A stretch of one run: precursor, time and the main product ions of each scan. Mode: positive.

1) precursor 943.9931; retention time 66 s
135.0014 = 100
337.0987 = 91
362.9517 = 91
446.7825 = 87
494.9525 = 91
628.7916 = 139
740.7992 = 100
794.7818 = 139
821.3297 = 91
943.9908 = 1000

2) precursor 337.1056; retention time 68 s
188.9806 = 149
205.9352 = 80
208.8836 = 80
237.0661 = 130
292.8454 = 101
310.9843 = 80
318.8971 = 83
329.1291 = 80
335.1708 = 83
337.1075 = 1000

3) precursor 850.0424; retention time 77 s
175.9907 = 81
256.9719 = 89
339.9323 = 103
389.9766 = 78
452.9395 = 97
493.9685 = 78
600.9125 = 76
675.9432 = 70
807.9973 = 1000
850.0424 = 411

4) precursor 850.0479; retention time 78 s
357.9447 = 89
423.3236 = 124
543.9747 = 180
603.3707 = 77
691.9014 = 92
726.8054 = 83
795.3929 = 109
808.0031 = 1000
808.9962 = 225
850.0439 = 290

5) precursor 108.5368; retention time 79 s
86.9993 = 1000
95.9841 = 659
97.9425 = 659
99.0170 = 708

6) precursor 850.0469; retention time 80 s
248.9265 = 95
346.9751 = 95
395.4248 = 90
407.2095 = 76
432.9094 = 83
727.9278 = 123
807.8972 = 109
808.0051 = 1000
808.9732 = 88
850.0483 = 216

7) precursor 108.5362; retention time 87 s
87.0053 = 397
96.0082 = 110
96.2975 = 64
96.3570 = 55
98.5127 = 1000
106.5174 = 119

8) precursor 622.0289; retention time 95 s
243.9421 = 56
245.9335 = 36
391.9728 = 36
415.9774 = 59
475.9885 = 73
477.9903 = 36
494.0075 = 36
540.0023 = 107
558.0178 = 53
622.0288 = 1000

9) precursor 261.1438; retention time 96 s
86.0964 = 89
102.0452 = 156
132.0063 = 85
132.1032 = 1000
182.0632 = 104
185.9953 = 111
198.0999 = 104
215.1478 = 81
231.9330 = 85
244.1342 = 96

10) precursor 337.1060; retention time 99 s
105.0331 = 102
126.0561 = 78
160.0412 = 124
179.9735 = 78
231.2605 = 106
247.0438 = 88
293.0172 = 110
295.9866 = 85
316.0067 = 81
337.1024 = 1000

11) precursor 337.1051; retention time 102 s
99.0946 = 117
149.0184 = 94
158.0237 = 94
201.1178 = 107
203.1279 = 110
219.0616 = 100
242.9630 = 107
329.1721 = 104
333.9448 = 94
337.1051 = 1000

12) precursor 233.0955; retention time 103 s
97.0077 = 131
130.0692 = 171
174.9801 = 141
181.0098 = 176
186.0400 = 116
191.0189 = 121
204.0825 = 146
216.0509 = 141
228.9833 = 171
233.0988 = 1000

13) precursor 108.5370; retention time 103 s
77.9981 = 297
82.9970 = 242
87.0031 = 1000
93.0194 = 406
96.0052 = 539
96.0257 = 374
98.0125 = 308

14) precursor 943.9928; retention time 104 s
278.0699 = 157
405.1445 = 207
563.7485 = 147
662.9318 = 152
682.8399 = 152
717.3843 = 138
757.5801 = 138
804.3725 = 143
885.7831 = 147
943.9948 = 1000

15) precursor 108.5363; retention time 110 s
87.0060 = 1000
96.0084 = 517
107.0253 = 517

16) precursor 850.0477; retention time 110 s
359.9444 = 80
523.4648 = 71
622.0211 = 86
655.9962 = 92
675.9806 = 112
698.8800 = 73
808.0024 = 1000
808.9935 = 127
820.5030 = 80
850.0516 = 439

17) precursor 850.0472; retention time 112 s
320.9344 = 79
481.9222 = 93
642.7328 = 60
693.9731 = 74
709.4666 = 60
807.9022 = 108
807.9997 = 1000
808.9944 = 267
809.9713 = 86
850.0524 = 267

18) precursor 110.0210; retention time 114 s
86.0089 = 384
87.0051 = 848
90.0051 = 120
90.9527 = 224
96.0105 = 1000
99.0127 = 192
105.0154 = 416

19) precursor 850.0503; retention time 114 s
180.1037 = 94
341.0223 = 77
363.9446 = 77
543.9662 = 77
581.1821 = 93
807.9993 = 1000
808.9342 = 87
809.0146 = 110
833.5884 = 89
850.0506 = 394

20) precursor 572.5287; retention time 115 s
131.0015 = 232
149.0115 = 165
167.0252 = 143
395.9836 = 125
472.0386 = 136
481.9521 = 125
490.2365 = 184
510.1725 = 140
526.5155 = 1000
527.0081 = 217

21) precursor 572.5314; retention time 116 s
112.9884 = 144
131.0013 = 292
212.1512 = 161
321.9088 = 144
496.6036 = 193
526.5061 = 1000
527.0117 = 144
527.5144 = 148
530.1759 = 166
534.0117 = 148

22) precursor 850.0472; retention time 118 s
157.1089 = 60
212.9254 = 86
388.1888 = 63
518.4332 = 76
655.9787 = 68
675.9777 = 89
808.0023 = 1000
809.0106 = 228
810.7149 = 65
850.0482 = 301

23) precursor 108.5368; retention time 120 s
87.0029 = 197
88.0696 = 128
90.9029 = 171
95.0139 = 256
96.0102 = 1000
99.0115 = 256

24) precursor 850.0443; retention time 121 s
153.0015 = 63
269.9640 = 67
319.9356 = 63
452.9650 = 67
472.8702 = 63
563.9712 = 111
675.9850 = 127
808.0007 = 1000
809.0132 = 220
850.0515 = 313

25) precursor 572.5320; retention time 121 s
301.3645 = 130
325.1366 = 130
382.8648 = 119
442.2666 = 130
517.3061 = 126
519.5049 = 134
526.5030 = 1000
527.9468 = 119
545.9686 = 123
552.0997 = 119

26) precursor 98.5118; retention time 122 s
77.9965 = 302
87.0042 = 360
96.0096 = 1000

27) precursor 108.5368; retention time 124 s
87.0024 = 1000
95.0104 = 554
105.0165 = 615

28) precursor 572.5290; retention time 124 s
127.0393 = 130
131.0001 = 177
144.0133 = 150
325.1102 = 138
387.7618 = 138
396.9669 = 130
441.3069 = 138
459.1817 = 130
510.9271 = 142
526.5048 = 1000

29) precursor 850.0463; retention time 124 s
280.8228 = 79
422.0126 = 79
543.9594 = 97
675.9767 = 181
694.7946 = 108
807.9135 = 93
808.0048 = 1000
809.0117 = 156
846.3357 = 86
850.0568 = 476

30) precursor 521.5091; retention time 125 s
148.0625 = 149
312.0010 = 178
312.0186 = 168
360.1052 = 149
418.1931 = 168
483.2274 = 168
498.5049 = 649
499.3141 = 212
507.5008 = 1000
507.9954 = 250

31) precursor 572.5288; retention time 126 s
215.0385 = 161
264.1031 = 241
284.1175 = 206
419.4619 = 156
455.1194 = 231
502.7479 = 221
526.5001 = 1000
527.0066 = 558
534.2920 = 181
570.0172 = 166

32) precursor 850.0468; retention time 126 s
110.0701 = 75
512.1135 = 81
655.9843 = 137
673.4402 = 75
674.0428 = 70
807.8743 = 68
808.0016 = 1000
808.9989 = 145
809.9988 = 64
850.0424 = 266

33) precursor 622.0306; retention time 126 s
243.9426 = 38
327.9719 = 34
329.9578 = 39
331.9456 = 35
393.9748 = 48
395.9728 = 39
415.9738 = 35
476.0026 = 42
540.0052 = 102
622.0301 = 1000

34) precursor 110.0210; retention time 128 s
78.0000 = 220
86.0071 = 268
87.0024 = 1000
96.0104 = 858
98.8586 = 291
99.0143 = 449
105.0144 = 567

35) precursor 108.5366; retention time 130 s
86.5488 = 86
87.0016 = 76
89.5089 = 57
95.0114 = 55
96.0102 = 221
96.5103 = 69
97.5161 = 150
98.5130 = 1000
98.6074 = 45

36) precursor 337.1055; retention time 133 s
120.0801 = 67
184.9782 = 79
206.0670 = 62
206.9285 = 65
219.0746 = 59
242.9738 = 79
255.0928 = 59
260.9736 = 98
321.1736 = 96
337.1036 = 1000

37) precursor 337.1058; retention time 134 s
130.9987 = 109
140.0621 = 77
149.0140 = 77
178.0917 = 113
193.9586 = 90
215.0316 = 87
266.9816 = 113
289.0978 = 84
335.2544 = 87
337.1024 = 1000

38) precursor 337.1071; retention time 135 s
160.0240 = 162
203.0298 = 151
229.9887 = 107
252.8912 = 85
256.9988 = 166
262.0049 = 78
279.2365 = 136
301.0199 = 89
319.2865 = 85
337.1076 = 1000

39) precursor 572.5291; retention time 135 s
86.1005 = 125
130.1093 = 129
341.3859 = 122
395.8943 = 133
433.9441 = 133
442.4859 = 136
526.5146 = 1000
533.1600 = 140
536.0145 = 133
547.0013 = 129

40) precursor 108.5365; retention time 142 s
86.0028 = 558
87.0040 = 1000
95.0140 = 705
96.0072 = 574
105.0147 = 524

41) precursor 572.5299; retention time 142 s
134.9990 = 145
168.0251 = 140
433.9419 = 267
497.8808 = 149
517.5471 = 158
526.5102 = 1000
527.0131 = 244
528.0451 = 186
542.0226 = 136
547.0424 = 430

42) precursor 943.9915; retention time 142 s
193.0616 = 97
233.0990 = 110
290.1578 = 93
347.0490 = 103
622.0417 = 113
687.3867 = 100
832.4255 = 100
858.4443 = 147
869.7274 = 100
943.9894 = 1000

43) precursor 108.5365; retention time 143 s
87.0059 = 115
89.5083 = 182
96.0087 = 206
97.5078 = 112
98.5114 = 1000
99.5338 = 84
106.4943 = 59

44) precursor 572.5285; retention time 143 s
185.0471 = 148
185.0919 = 127
264.9963 = 135
291.2307 = 156
363.3214 = 160
401.4196 = 143
450.9499 = 172
488.8802 = 135
526.5087 = 1000
527.0161 = 217

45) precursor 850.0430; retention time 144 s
167.9469 = 69
230.9226 = 79
543.9644 = 91
563.9828 = 89
655.5283 = 69
655.9681 = 67
675.9895 = 77
808.0021 = 1000
808.9971 = 170
846.0805 = 79

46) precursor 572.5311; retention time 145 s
74.9802 = 161
149.0104 = 178
159.0794 = 220
188.0039 = 140
339.8343 = 153
515.0692 = 144
526.5063 = 1000
527.0147 = 466
535.5038 = 169
537.0120 = 220

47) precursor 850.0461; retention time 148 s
245.9380 = 81
408.7981 = 83
527.2516 = 87
588.4484 = 81
651.8774 = 78
675.9763 = 227
807.9361 = 138
807.9982 = 1000
808.9841 = 122
850.0450 = 424

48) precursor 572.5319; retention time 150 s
149.0121 = 285
167.0220 = 237
195.0922 = 136
390.6818 = 145
449.2448 = 154
460.0925 = 145
526.5103 = 1000
526.9990 = 145
527.0385 = 140
539.8201 = 145

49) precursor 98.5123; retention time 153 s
95.0111 = 280
96.0100 = 1000

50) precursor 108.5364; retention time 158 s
86.9830 = 223
87.0055 = 830
96.0098 = 1000
101.9856 = 362
107.0175 = 362

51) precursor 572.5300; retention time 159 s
217.0974 = 126
357.0128 = 133
387.9067 = 148
402.4637 = 133
526.5035 = 1000
527.0143 = 467
544.4998 = 133
566.3201 = 133
569.3267 = 167
569.5281 = 144

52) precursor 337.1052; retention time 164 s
219.0855 = 73
242.0307 = 61
254.1586 = 61
255.0669 = 122
286.0264 = 71
293.0815 = 71
297.2816 = 63
333.1044 = 61
335.0297 = 81
337.1046 = 1000

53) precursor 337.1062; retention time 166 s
80.9477 = 124
169.2024 = 116
179.0258 = 112
242.9023 = 100
255.0699 = 518
256.1417 = 112
305.0741 = 179
323.1628 = 131
335.0250 = 120
337.1043 = 1000

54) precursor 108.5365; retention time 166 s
77.9982 = 55
87.0045 = 222
96.0097 = 75
98.4538 = 47
98.5129 = 1000
98.6237 = 55
98.7241 = 42
98.7981 = 36
106.5151 = 33

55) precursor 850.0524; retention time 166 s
451.9610 = 62
608.3548 = 62
675.9769 = 122
687.0130 = 113
693.9876 = 64
705.7111 = 77
753.7516 = 68
807.9975 = 1000
809.0084 = 181
850.0398 = 435

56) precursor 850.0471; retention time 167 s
239.9834 = 77
284.0706 = 77
560.0409 = 73
599.3149 = 79
642.3134 = 77
675.9883 = 140
695.9913 = 75
808.0012 = 1000
808.9595 = 92
809.0015 = 312

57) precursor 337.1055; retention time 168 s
167.0826 = 76
192.9878 = 76
214.9346 = 96
238.0058 = 88
252.2515 = 88
255.0688 = 88
315.2027 = 85
335.0231 = 82
335.0475 = 144
337.1081 = 1000

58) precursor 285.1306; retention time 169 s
156.0126 = 105
164.9838 = 101
194.8452 = 101
197.0480 = 109
231.0359 = 109
251.2000 = 126
268.1248 = 139
270.0604 = 109
283.2733 = 134
285.1280 = 1000

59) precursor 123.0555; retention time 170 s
80.0474 = 45
93.0189 = 37
96.0409 = 52
100.0313 = 85
112.0363 = 36
123.0539 = 1000

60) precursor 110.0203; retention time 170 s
87.0041 = 673
96.0103 = 1000
97.0101 = 180
99.0123 = 500
108.0180 = 253

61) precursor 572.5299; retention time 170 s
131.0052 = 159
201.1220 = 151
204.8967 = 143
247.9356 = 159
342.9185 = 135
443.2199 = 135
464.3330 = 135
498.5002 = 179
526.5112 = 1000
568.9630 = 147

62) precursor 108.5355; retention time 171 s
77.9973 = 1000
86.0051 = 245
87.0041 = 796
96.0112 = 551
98.0507 = 633

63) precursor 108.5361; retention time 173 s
87.0049 = 1000
87.0499 = 79
96.0010 = 219
99.0114 = 73
100.9415 = 73

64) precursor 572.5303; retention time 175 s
185.0337 = 98
461.9631 = 98
483.0380 = 98
499.2819 = 113
526.5018 = 1000
527.0095 = 145
540.0155 = 119
543.9735 = 95
554.9416 = 113
566.7899 = 148

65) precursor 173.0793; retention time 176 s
99.0000 = 103
113.0200 = 78
115.0408 = 82
127.9766 = 148
131.9308 = 111
132.0033 = 91
148.0101 = 148
149.9378 = 321
150.0148 = 1000
173.0815 = 551

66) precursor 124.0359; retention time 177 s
80.0496 = 467
96.0471 = 278
108.9589 = 289
113.0088 = 322
121.9723 = 322
124.0398 = 1000

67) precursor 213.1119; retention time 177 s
84.9603 = 161
85.0620 = 104
125.9906 = 256
141.9963 = 101
157.0204 = 95
162.0101 = 249
172.9520 = 114
176.9764 = 79
201.1270 = 161
213.1094 = 1000

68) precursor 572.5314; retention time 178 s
113.0000 = 198
256.9675 = 208
287.1795 = 175
451.5189 = 165
479.5218 = 165
503.9796 = 170
508.2182 = 193
526.5071 = 1000
527.0194 = 175
536.0133 = 222

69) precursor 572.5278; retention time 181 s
149.0110 = 229
297.0788 = 156
346.9881 = 160
436.7540 = 143
445.0018 = 156
454.9401 = 139
526.5058 = 1000
527.0215 = 229
528.9942 = 156
570.2504 = 221

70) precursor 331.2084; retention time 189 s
80.9468 = 71
149.0588 = 106
150.0658 = 84
167.0267 = 79
167.1181 = 79
219.0505 = 71
220.9928 = 79
329.1952 = 74
329.2277 = 76
331.2097 = 1000

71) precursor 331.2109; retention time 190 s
140.0702 = 68
142.9388 = 81
149.0634 = 99
240.0255 = 81
279.0104 = 73
287.0423 = 71
302.9772 = 86
320.9605 = 68
329.2005 = 144
331.2104 = 1000

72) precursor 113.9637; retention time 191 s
90.9469 = 367
100.9455 = 215
102.0293 = 671
113.9645 = 1000

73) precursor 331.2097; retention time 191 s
201.1043 = 115
211.0277 = 121
222.9877 = 152
235.0871 = 80
243.9532 = 78
248.1941 = 124
259.0126 = 78
303.0981 = 101
329.1793 = 201
331.2109 = 1000

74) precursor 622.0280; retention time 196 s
243.9386 = 36
246.9209 = 32
287.9508 = 40
288.9301 = 33
311.0840 = 103
311.9453 = 37
333.9562 = 35
413.9731 = 36
475.9887 = 63
622.0270 = 1000

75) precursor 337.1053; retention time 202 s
151.0104 = 75
179.0925 = 113
202.9318 = 78
218.9816 = 69
253.1116 = 75
268.9679 = 103
275.9855 = 97
280.0201 = 91
288.0697 = 97
337.1033 = 1000

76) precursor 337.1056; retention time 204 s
97.0897 = 95
151.0171 = 89
164.9086 = 92
211.9420 = 75
212.0981 = 97
247.0525 = 78
256.9984 = 139
263.0834 = 92
325.0380 = 89
337.1030 = 1000

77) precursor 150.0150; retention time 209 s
80.9937 = 156
87.0459 = 115
101.0168 = 119
110.9760 = 119
122.0188 = 119
126.9710 = 115
128.0186 = 197
132.0946 = 128
133.9905 = 115
150.0137 = 1000

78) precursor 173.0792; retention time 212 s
124.9510 = 63
126.9273 = 73
131.9298 = 117
131.9956 = 69
132.9680 = 114
149.9426 = 76
150.0130 = 1000
151.9332 = 123
167.9513 = 69
173.0781 = 256

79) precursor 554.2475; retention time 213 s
223.9833 = 185
256.9383 = 165
296.9317 = 280
370.9898 = 250
381.0086 = 190
415.1118 = 195
422.9782 = 170
518.2180 = 310
543.4980 = 175
554.2535 = 1000

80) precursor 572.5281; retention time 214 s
264.8855 = 96
391.0460 = 151
470.5114 = 91
526.5067 = 1000
527.0098 = 423
535.5057 = 85
543.4827 = 137
544.0021 = 113
547.8721 = 88
565.9648 = 102

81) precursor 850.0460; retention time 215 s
141.0975 = 72
596.4847 = 75
602.8470 = 86
675.9778 = 91
688.8270 = 77
703.5913 = 77
719.1933 = 103
807.9994 = 1000
809.0310 = 117
850.0489 = 668

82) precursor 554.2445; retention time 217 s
428.0855 = 17
500.2156 = 70
518.1656 = 17
518.2293 = 108
518.2830 = 19
519.2188 = 45
520.2229 = 33
536.2351 = 309
537.2440 = 67
554.2456 = 1000

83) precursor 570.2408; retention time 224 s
181.9790 = 68
199.9883 = 33
518.2664 = 45
525.2465 = 36
527.0167 = 30
534.2166 = 42
547.5358 = 31
552.2305 = 137
554.2802 = 41
570.2431 = 1000

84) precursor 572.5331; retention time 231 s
131.0022 = 137
149.0140 = 165
217.0800 = 119
227.0649 = 126
499.4687 = 123
526.4415 = 158
526.5110 = 1000
527.0037 = 263
547.0114 = 144
565.9634 = 126

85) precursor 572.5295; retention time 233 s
149.0104 = 192
167.0310 = 141
299.0074 = 150
365.0478 = 132
432.9325 = 162
455.4865 = 162
458.9764 = 128
526.5115 = 1000
527.0084 = 265
527.5228 = 145

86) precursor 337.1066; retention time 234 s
115.0398 = 90
130.9894 = 97
152.9386 = 77
157.0107 = 82
189.1679 = 92
217.9225 = 80
226.9268 = 82
243.1557 = 75
278.0252 = 92
337.1033 = 1000

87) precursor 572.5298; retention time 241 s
131.0006 = 101
144.9733 = 101
149.0144 = 135
169.0013 = 107
459.9232 = 98
520.7095 = 98
526.5079 = 1000
527.0109 = 405
527.4994 = 104
528.0002 = 89

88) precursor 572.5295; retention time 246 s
140.0724 = 93
162.9921 = 75
387.9308 = 80
516.1904 = 78
526.5096 = 1000
526.7188 = 116
528.5294 = 88
546.2609 = 95
552.2188 = 80
570.2482 = 178

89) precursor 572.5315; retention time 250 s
131.0014 = 261
149.0099 = 127
267.9429 = 110
346.0256 = 104
414.9329 = 104
498.9959 = 134
522.0783 = 137
526.5060 = 1000
527.0122 = 461
565.9622 = 241

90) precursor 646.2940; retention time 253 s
500.2085 = 39
518.2283 = 74
519.2255 = 23
536.2352 = 104
538.2351 = 26
554.2466 = 1000
555.2465 = 414
556.2396 = 93
572.2620 = 141
646.2988 = 47

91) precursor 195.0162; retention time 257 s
113.8679 = 685
117.9971 = 500
132.0757 = 537
135.0456 = 1000
147.0242 = 685
149.0122 = 500
157.0106 = 482
169.0013 = 556
172.9953 = 500
193.0415 = 982

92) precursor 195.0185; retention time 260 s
89.0595 = 456
107.0494 = 403
124.9543 = 333
131.0031 = 842
133.0820 = 439
166.9844 = 614
169.0089 = 596
171.0108 = 1000
177.0280 = 509
179.1069 = 368

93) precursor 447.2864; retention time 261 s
185.0285 = 586
188.1573 = 708
193.9915 = 903
233.0571 = 659
278.9451 = 732
281.9431 = 634
288.9705 = 634
385.2415 = 1000
427.0111 = 781
445.2498 = 829

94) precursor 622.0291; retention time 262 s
243.9409 = 44
247.9318 = 52
290.9279 = 35
415.9761 = 55
469.5484 = 34
475.9947 = 60
477.9838 = 34
540.0033 = 128
558.0120 = 79
622.0291 = 1000

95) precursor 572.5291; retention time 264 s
74.9753 = 88
187.9972 = 83
235.0008 = 91
265.0689 = 99
340.9683 = 91
444.0286 = 88
526.5056 = 1000
527.0050 = 124
527.5131 = 122
528.9991 = 94

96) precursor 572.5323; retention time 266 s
141.0940 = 151
149.0154 = 202
263.0934 = 129
276.9035 = 125
276.9932 = 118
492.3502 = 140
526.4630 = 232
526.5103 = 1000
526.8804 = 125
527.0124 = 353

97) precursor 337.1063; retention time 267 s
189.1255 = 81
210.9860 = 84
224.9919 = 87
245.0249 = 90
271.9808 = 90
312.8606 = 93
331.1834 = 101
333.0612 = 98
335.2372 = 81
337.1028 = 1000

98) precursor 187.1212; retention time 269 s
119.0244 = 131
145.9284 = 68
154.9456 = 80
157.0066 = 88
157.9032 = 116
163.1181 = 256
169.1566 = 85
174.0484 = 122
181.9572 = 119
187.1230 = 1000

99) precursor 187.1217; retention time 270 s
114.9615 = 108
163.1075 = 126
163.1250 = 122
163.9388 = 90
166.0157 = 108
167.0223 = 108
177.1611 = 117
181.9505 = 131
182.9472 = 122
187.1217 = 1000

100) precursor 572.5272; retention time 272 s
149.0165 = 121
247.9377 = 130
266.1518 = 74
348.9926 = 81
350.1825 = 76
403.2863 = 86
511.0580 = 76
526.5099 = 1000
527.0139 = 244
535.5120 = 111

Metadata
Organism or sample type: Mus musculus
Instrument: maXis
Study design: Metabolomics of a mouse model of autism induced by maternal immune stimulation (poly I:C) in pregnant mice, with offspring or dams carrying or not Streptococcus colonization. Many tissues and biofluids (feces, brain, liver, placenta, intestine, serum, urine) were sampled.
Treatment: saline, Streptococcus
Material: small intestine
Data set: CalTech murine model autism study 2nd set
